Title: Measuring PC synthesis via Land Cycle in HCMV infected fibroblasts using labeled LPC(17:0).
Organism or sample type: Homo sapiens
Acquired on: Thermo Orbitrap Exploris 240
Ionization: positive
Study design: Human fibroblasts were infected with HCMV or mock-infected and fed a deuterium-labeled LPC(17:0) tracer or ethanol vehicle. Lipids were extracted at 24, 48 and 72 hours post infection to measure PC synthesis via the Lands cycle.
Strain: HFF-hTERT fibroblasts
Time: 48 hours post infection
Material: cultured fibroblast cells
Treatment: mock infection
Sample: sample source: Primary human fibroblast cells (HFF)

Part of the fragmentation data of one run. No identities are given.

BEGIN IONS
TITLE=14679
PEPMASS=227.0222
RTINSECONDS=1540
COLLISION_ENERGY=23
51.389 71
70.810 96
92.234 87
119.266 77
121.022 79
136.063 86
168.391 95
196.364 100
END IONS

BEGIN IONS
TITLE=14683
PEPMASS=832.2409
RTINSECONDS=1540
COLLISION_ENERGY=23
153.994 6
221.085 12
225.043 11
239.095 17
243.991 6
281.052 10
299.062 27
332.789 6
355.070 100
359.029 10
415.037 9
429.090 15
494.558 6
503.108 10
599.777 7
END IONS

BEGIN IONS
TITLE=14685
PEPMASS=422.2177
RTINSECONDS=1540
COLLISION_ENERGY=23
51.464 86
60.352 86
72.585 81
100.590 100
117.692 87
119.741 97
124.749 86
136.323 87
193.194 86
246.757 100
END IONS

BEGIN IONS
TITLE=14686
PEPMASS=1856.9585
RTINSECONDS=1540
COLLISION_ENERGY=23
194.163 80
255.467 73
343.384 71
421.647 73
1794.610 100
END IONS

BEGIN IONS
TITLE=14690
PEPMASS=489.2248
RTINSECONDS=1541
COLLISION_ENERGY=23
56.005 8
108.961 7
120.862 7
125.149 8
186.102 7
196.822 6
343.164 7
418.994 9
489.225 100
END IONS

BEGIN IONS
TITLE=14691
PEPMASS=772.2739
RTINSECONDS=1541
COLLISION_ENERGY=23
91.938 65
96.983 75
107.967 100
118.840 70
126.992 77
136.019 65
287.769 73
369.121 87
583.800 71
760.930 86
END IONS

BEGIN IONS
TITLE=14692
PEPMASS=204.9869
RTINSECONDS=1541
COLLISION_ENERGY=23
83.944 9
88.978 10
135.943 9
204.987 100
END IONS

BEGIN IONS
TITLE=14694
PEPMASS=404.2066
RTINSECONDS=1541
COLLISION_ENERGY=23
52.582 95
68.757 78
74.595 100
77.675 73
79.845 85
93.747 87
140.249 75
148.111 72
150.452 82
228.368 87
335.823 89
END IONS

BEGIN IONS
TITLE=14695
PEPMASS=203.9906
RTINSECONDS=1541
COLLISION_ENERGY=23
56.033 18
65.081 13
113.032 13
203.990 100
END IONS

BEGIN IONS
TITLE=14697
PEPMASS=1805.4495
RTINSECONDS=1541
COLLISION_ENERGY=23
161.750 88
174.325 100
183.181 88
276.175 91
307.264 82
458.449 88
481.165 95
702.861 90
892.963 100
1196.342 100
END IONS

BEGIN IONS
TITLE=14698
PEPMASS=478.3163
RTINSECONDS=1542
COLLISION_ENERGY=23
65.080 75
67.023 94
98.880 80
195.129 87
402.386 100
436.169 88
END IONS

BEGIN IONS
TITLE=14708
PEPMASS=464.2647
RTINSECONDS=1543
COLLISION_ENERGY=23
54.075 86
105.856 90
165.147 91
179.817 100
239.237 92
251.094 85
264.257 69
394.044 92
451.653 82
END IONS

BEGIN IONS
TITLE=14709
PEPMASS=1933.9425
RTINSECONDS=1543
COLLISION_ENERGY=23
194.784 85
264.756 69
441.101 73
517.030 82
596.420 77
639.440 70
1511.153 100
1511.409 88
END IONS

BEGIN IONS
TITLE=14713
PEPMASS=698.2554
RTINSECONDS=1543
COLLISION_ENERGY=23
76.012 35
76.052 40
77.006 40
100.949 52
121.062 41
223.199 34
227.943 35
233.798 42
239.094 80
293.797 37
295.103 100
369.123 77
559.319 34
END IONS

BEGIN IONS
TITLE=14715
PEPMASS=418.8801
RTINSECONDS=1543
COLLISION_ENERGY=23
84.110 87
105.033 73
129.099 72
138.961 100
249.954 75
306.727 80
310.818 82
END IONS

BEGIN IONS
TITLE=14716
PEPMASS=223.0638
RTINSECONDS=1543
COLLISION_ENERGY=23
95.945 18
104.034 15
137.058 20
176.857 18
187.030 18
207.034 19
223.064 100
END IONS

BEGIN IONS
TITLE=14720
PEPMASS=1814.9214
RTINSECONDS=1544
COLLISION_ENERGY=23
165.432 85
191.435 74
201.731 75
223.686 79
233.067 82
275.123 86
351.841 81
375.898 86
385.109 96
528.121 81
807.388 98
1198.800 100
1346.147 99
1532.185 90
1728.907 98
END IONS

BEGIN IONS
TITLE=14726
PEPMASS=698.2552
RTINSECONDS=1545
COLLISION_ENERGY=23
96.032 81
135.937 84
147.847 75
168.212 76
201.826 76
254.087 97
414.468 85
429.104 89
437.480 88
519.341 100
638.671 95
END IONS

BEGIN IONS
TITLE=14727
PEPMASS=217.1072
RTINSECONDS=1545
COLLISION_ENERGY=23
151.923 17
165.881 18
217.107 100
END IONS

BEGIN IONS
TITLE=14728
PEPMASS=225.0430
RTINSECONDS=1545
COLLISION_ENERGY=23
69.994 26
76.968 24
77.105 24
82.018 24
102.052 26
225.043 100
END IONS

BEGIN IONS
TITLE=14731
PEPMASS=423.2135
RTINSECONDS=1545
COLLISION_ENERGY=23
50.399 8
54.330 8
54.618 7
62.369 8
77.613 10
82.636 7
123.970 8
211.464 8
280.613 8
355.350 8
423.214 100
END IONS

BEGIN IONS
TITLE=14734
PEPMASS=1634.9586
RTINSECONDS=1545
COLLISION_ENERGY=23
153.187 94
156.502 98
170.128 98
176.456 91
199.680 100
200.719 98
1363.559 96
1472.357 94
END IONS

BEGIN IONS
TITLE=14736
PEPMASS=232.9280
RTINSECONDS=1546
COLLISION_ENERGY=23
68.944 100
75.989 100
END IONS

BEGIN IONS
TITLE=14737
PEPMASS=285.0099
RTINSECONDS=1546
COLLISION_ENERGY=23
72.047 95
77.883 69
104.143 64
105.918 79
184.237 68
200.765 100
END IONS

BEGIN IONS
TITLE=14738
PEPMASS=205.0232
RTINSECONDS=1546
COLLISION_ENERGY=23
88.978 19
161.996 11
202.089 16
202.098 9
205.023 100
END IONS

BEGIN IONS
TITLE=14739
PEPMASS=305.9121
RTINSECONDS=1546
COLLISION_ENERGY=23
80.923 79
87.114 93
118.888 91
125.904 77
129.089 89
205.200 100
END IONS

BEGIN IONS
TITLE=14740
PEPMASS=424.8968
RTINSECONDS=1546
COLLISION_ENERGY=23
59.984 81
167.801 100
183.214 88
211.211 89
261.744 86
263.124 92
300.129 80
END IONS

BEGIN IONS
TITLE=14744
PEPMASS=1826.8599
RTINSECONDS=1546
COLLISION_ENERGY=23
332.830 100
387.849 83
705.949 93
794.932 94
986.070 84
1446.320 84
END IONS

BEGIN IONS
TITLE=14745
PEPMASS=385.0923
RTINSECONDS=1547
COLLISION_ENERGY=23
51.019 16
88.978 21
195.222 15
204.756 17
247.048 18
251.870 17
385.091 100
END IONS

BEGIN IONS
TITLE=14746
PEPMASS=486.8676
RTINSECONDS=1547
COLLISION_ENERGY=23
115.715 100
142.225 87
234.861 92
345.152 90
348.305 86
END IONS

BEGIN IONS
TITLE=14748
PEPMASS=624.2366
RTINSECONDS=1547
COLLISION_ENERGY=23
79.885 68
138.053 60
163.803 63
295.103 100
559.924 76
END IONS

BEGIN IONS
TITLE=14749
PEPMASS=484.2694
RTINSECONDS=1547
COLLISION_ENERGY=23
83.051 44
93.893 49
202.089 86
272.836 45
383.362 42
457.725 47
460.064 53
484.274 100
END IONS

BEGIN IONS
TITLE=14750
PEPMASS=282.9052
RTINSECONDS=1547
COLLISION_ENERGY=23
121.041 84
132.846 83
152.811 90
259.069 100
END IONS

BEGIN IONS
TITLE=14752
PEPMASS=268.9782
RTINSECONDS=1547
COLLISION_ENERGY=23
51.091 83
56.186 90
69.590 78
121.422 88
146.149 78
148.734 80
171.384 93
181.544 88
241.431 100
END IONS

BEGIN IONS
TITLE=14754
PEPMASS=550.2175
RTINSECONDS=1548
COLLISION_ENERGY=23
58.767 75
87.575 86
89.281 77
94.198 70
94.357 64
94.403 79
101.273 74
139.638 100
193.133 73
END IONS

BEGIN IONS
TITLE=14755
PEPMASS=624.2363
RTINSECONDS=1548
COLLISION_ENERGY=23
84.241 99
113.135 93
123.542 81
166.137 100
205.313 97
256.942 82
364.628 89
END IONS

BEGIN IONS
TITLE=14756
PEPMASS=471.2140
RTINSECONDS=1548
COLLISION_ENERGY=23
141.090 44
197.008 36
271.952 38
467.386 44
471.214 100
END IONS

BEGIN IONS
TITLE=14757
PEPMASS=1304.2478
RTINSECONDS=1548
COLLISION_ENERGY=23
164.192 52
202.089 100
286.053 51
387.651 54
490.106 53
743.909 68
END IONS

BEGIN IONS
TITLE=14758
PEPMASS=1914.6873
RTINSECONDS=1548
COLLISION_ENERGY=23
166.505 82
168.413 79
199.491 84
200.409 80
256.700 85
264.868 81
365.047 84
386.899 97
420.350 86
454.839 80
737.229 81
814.463 95
1857.850 100
END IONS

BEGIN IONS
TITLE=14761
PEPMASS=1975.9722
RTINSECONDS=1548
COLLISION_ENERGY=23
193.693 88
234.960 93
302.167 84
319.795 89
329.834 89
602.222 75
864.674 85
884.271 100
1186.044 93
1299.881 98
1433.273 93
END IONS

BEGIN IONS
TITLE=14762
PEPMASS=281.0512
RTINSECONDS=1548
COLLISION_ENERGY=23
51.897 46
146.873 50
281.051 100
END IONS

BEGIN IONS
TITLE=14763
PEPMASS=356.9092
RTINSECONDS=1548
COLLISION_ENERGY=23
56.088 45
63.916 48
73.047 85
78.951 49
107.986 48
124.108 50
173.006 47
196.100 47
226.074 55
247.308 50
257.951 48
287.007 100
END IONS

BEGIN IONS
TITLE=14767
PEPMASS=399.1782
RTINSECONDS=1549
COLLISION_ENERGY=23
118.850 2
382.736 2
386.075 2
399.178 100
END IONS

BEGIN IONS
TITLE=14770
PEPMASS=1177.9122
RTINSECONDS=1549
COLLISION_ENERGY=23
127.997 84
145.823 84
150.143 93
264.121 91
303.722 88
840.757 100
1149.281 90
1164.834 91
END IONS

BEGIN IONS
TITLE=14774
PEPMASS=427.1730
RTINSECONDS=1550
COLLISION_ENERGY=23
107.910 15
200.062 15
237.934 16
275.286 14
427.173 100
END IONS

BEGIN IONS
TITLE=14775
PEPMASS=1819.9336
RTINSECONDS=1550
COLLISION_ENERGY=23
193.820 57
202.089 100
208.793 53
563.673 60
647.722 62
1556.734 70
END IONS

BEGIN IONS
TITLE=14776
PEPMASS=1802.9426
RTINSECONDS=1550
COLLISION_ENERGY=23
160.993 65
174.616 62
204.946 75
239.468 57
250.030 64
390.972 70
582.244 100
998.802 69
1091.407 75
1512.563 88
END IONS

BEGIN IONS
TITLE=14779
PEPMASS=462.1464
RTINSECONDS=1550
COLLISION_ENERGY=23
67.932 92
113.977 84
114.882 86
124.089 88
133.014 90
273.035 80
294.926 100
368.993 89
435.969 92
END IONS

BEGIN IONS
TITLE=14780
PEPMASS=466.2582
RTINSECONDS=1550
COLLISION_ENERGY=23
58.183 100
62.225 84
66.476 87
197.673 82
216.226 90
237.083 99
345.907 79
END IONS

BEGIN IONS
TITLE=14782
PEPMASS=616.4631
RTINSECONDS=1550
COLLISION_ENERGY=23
65.043 94
88.978 92
97.920 81
131.099 86
324.030 82
429.111 98
467.234 100
533.545 94
END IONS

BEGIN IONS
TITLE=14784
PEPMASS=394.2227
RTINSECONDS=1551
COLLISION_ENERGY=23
64.932 69
103.850 76
328.069 79
372.320 100
END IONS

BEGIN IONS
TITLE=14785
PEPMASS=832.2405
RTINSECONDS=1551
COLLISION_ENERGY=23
125.065 7
175.868 8
221.084 18
239.095 15
281.051 13
299.062 32
355.070 100
415.036 11
429.090 18
553.817 8
757.667 8
END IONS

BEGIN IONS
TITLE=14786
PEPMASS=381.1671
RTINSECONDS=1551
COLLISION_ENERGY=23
88.978 7
143.958 6
202.801 6
238.121 6
360.924 6
381.167 100
END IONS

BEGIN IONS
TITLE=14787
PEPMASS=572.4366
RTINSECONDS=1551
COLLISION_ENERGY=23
99.966 92
110.913 83
115.103 98
156.080 100
207.117 84
224.745 89
255.300 95
375.421 75
450.719 96
END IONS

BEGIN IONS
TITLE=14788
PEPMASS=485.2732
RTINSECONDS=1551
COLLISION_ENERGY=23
58.981 74
70.086 87
83.101 100
89.042 81
107.902 63
200.801 82
202.087 96
346.846 81
370.995 83
END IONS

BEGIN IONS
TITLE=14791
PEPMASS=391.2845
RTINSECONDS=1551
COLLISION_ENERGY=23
74.964 80
99.073 79
177.825 93
347.772 70
360.378 100
END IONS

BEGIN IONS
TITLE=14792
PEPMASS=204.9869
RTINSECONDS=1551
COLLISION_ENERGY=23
88.978 17
98.039 12
190.962 13
192.134 12
204.987 100
END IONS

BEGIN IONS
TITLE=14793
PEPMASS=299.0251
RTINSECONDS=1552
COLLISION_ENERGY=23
51.967 100
53.917 81
75.956 97
END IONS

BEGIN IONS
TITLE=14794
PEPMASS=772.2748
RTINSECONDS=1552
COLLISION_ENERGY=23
80.948 97
124.835 63
128.157 66
196.084 71
221.085 91
360.867 60
369.123 100
448.735 68
451.336 64
END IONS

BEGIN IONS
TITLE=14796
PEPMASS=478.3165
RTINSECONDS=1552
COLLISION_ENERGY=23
148.998 83
205.022 97
262.136 100
369.092 96
END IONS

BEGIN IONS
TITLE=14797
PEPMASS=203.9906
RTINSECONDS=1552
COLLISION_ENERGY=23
199.930 16
203.991 100
END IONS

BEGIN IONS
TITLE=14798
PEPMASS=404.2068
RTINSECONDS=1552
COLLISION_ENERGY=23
54.856 77
56.058 91
67.365 86
69.205 100
90.300 94
111.526 77
130.590 85
166.362 92
172.205 80
352.180 92
395.640 96
END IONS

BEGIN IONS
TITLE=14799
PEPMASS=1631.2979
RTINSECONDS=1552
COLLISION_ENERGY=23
159.739 79
160.613 100
187.979 87
192.628 77
194.508 77
808.288 74
END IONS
